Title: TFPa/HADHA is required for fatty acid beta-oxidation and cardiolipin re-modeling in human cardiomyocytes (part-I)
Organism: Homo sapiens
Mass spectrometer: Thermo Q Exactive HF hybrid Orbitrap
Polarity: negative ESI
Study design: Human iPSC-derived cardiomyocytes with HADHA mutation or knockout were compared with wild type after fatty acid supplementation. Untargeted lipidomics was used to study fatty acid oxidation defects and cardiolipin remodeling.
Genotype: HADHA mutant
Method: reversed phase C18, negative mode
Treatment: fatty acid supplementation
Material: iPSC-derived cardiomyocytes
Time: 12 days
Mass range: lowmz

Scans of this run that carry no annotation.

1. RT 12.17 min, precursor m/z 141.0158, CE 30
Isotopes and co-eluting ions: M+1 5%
ProductMz	Relative
84.958	0.83
98.954	0.82
104.971	0.94
109.096	0.87
109.928	0.90
111.970	0.77
115.007	0.84
115.866	0.78
115.919	1.00
116.125	0.91
118.139	0.83
127.061	0.81
136.097	0.90
136.821	0.79

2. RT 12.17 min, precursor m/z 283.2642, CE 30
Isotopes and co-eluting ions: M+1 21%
ProductMz	Relative
70.814	0.01
283.264	1.00

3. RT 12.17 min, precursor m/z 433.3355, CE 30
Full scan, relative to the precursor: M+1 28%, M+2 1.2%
ProductMz	Relative
102.875	0.20
133.899	0.25
135.049	0.25
233.011	0.23
244.977	0.29
331.266	1.00
373.315	0.34

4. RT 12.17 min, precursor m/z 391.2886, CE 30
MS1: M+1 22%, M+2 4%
ProductMz	Relative
86.626	0.08
106.753	0.07
216.261	0.33
217.409	0.08
331.267	1.00

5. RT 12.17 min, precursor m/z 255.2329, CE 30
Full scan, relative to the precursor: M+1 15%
ProductMz	Relative
255.155	0.01
255.167	0.01
255.233	1.00
255.295	0.01

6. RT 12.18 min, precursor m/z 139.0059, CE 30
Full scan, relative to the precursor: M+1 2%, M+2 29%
ProductMz	Relative
96.959	1.00
139.006	0.36

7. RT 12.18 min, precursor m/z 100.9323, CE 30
ProductMz	Relative
99.925	0.47
100.932	1.00

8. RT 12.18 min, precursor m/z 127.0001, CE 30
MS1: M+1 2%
ProductMz	Relative
72.962	0.92
104.275	1.00
104.578	0.88

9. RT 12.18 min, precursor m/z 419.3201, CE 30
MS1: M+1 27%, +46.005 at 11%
ProductMz	Relative
113.059	1.00
120.012	0.57
140.976	0.59
162.921	0.52
187.181	0.65
204.130	0.53
265.914	0.50
298.208	0.52

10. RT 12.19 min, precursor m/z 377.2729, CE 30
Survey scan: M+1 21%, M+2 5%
ProductMz	Relative
103.758	0.62
219.435	1.00

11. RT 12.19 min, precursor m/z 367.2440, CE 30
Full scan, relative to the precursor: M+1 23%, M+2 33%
ProductMz	Relative
81.312	0.72
98.632	0.66
106.486	0.71
115.223	0.80
121.914	0.72
220.682	1.00
246.138	0.71

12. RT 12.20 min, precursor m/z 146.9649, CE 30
ProductMz	Relative
76.797	1.00
97.347	0.77
128.520	0.80

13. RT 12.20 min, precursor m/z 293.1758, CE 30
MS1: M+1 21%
ProductMz	Relative
71.012	0.05
96.959	0.03
192.115	0.06
193.159	0.09
220.147	0.36
221.154	1.00
236.105	1.00
249.187	0.03
293.178	0.31

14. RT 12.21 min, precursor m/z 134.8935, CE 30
ProductMz	Relative
99.925	0.01
134.894	1.00

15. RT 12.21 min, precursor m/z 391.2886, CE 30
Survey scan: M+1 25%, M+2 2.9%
ProductMz	Relative
217.969	0.55
331.268	1.00
354.879	0.12
369.203	0.14

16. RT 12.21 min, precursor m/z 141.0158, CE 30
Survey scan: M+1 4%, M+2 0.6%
ProductMz	Relative
86.626	0.83
86.632	0.78
98.955	1.00

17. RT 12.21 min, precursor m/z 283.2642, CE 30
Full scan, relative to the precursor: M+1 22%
ProductMz	Relative
283.189	0.01
283.264	1.00
283.322	0.01
283.338	0.01

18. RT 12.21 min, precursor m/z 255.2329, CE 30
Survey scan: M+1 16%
ProductMz	Relative
255.169	0.01
255.233	1.00
255.297	0.01
255.312	0.01

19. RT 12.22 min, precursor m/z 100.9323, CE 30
ProductMz	Relative
99.925	0.46
100.932	1.00
100.952	0.01

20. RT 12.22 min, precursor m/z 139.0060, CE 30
ProductMz	Relative
96.959	1.00
139.006	0.37

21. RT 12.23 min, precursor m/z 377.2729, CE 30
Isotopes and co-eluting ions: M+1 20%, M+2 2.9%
ProductMz	Relative
120.609	0.54
179.600	0.61
218.709	0.64
218.731	1.00
345.172	0.79

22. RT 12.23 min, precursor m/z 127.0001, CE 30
ProductMz	Relative
77.032	1.00
78.569	0.92

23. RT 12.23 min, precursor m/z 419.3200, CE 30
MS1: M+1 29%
ProductMz	Relative
82.647	0.79
220.695	1.00
300.593	0.68
363.773	0.82

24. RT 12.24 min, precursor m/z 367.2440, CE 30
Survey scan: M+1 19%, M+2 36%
ProductMz	Relative
99.115	0.95
159.783	1.00

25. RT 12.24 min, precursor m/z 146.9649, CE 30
ProductMz	Relative
79.479	0.97
91.053	1.00
92.719	0.96
98.172	0.92

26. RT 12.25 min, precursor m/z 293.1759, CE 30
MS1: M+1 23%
ProductMz	Relative
71.013	0.06
96.959	0.02
192.116	0.02
193.159	0.08
220.147	0.34
221.154	0.92
236.105	1.00
293.178	0.35

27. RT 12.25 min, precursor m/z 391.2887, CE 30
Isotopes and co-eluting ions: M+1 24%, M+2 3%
ProductMz	Relative
74.825	0.11
76.124	0.09
85.841	0.09
121.563	0.09
146.306	0.09
204.704	0.09
213.354	0.45
213.380	0.63
275.632	0.12
304.246	0.12
331.266	1.00
339.888	0.12

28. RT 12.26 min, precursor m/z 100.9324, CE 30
ProductMz	Relative
83.930	0.01
100.932	1.00

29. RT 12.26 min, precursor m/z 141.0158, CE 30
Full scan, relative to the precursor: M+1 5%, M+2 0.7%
ProductMz	Relative
99.042	0.86
115.921	1.00
122.006	0.91

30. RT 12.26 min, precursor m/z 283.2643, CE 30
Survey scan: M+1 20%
ProductMz	Relative
216.272	0.01
283.264	1.00
